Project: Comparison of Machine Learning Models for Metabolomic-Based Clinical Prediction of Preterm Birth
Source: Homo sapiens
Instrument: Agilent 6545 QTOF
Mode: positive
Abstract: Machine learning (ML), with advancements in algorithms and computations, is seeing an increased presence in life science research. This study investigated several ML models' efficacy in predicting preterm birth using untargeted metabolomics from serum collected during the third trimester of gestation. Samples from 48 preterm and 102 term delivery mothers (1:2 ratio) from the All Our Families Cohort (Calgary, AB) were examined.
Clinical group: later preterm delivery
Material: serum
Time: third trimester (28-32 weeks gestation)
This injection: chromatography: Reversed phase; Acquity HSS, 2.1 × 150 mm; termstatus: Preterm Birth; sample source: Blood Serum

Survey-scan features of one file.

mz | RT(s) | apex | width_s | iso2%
423.250 | 890 | 3.3e2 | 16 | -
595.492 | 892 | 4.0e2 | 13 | -
614.534 | 893 | 1.6e3 | 11 | -
318.271 | 894 | 4.6e2 | 10 | -
597.507 | 894 | 8.4e2 | 10 | -
395.218 | 894 | 3.3e2 | 8 | -
656.426 | 895 | 6.1e2 | 14 | -
380.208 | 897 | 3.4e2 | 9 | -
651.422 | 898 | 5.8e2 | 11 | -
294.938 | 906 | 3.4e2 | 13 | -
430.911 | 914 | 3.3e2 | 7 | -
118.123 | 922 | 4.1e2 | 13 | -
118.123 | 935 | 3.4e2 | 10 | -
118.122 | 950 | 3.3e2 | 3 | -
143.033 | 957 | 3.8e2 | 6 | -
118.122 | 967 | 3.3e2 | 7 | -
118.122 | 974 | 5.7e2 | 4 | -
127.072 | 975 | 1.3e3 | 4 | -
118.123 | 995 | 4.1e2 | 8 | -
118.122 | 1021 | 3.3e2 | 7 | -
143.033 | 1045 | 3.6e2 | 5 | -
925.014 | 1047 | 3.3e2 | 8 | -
118.123 | 1072 | 3.4e2 | 4 | -
925.014 | 1093 | 4.0e2 | 3 | -
430.912 | 1104 | 3.3e2 | 2 | -
143.033 | 1115 | 3.4e2 | 7 | -
925.013 | 1120 | 3.4e2 | 11 | -
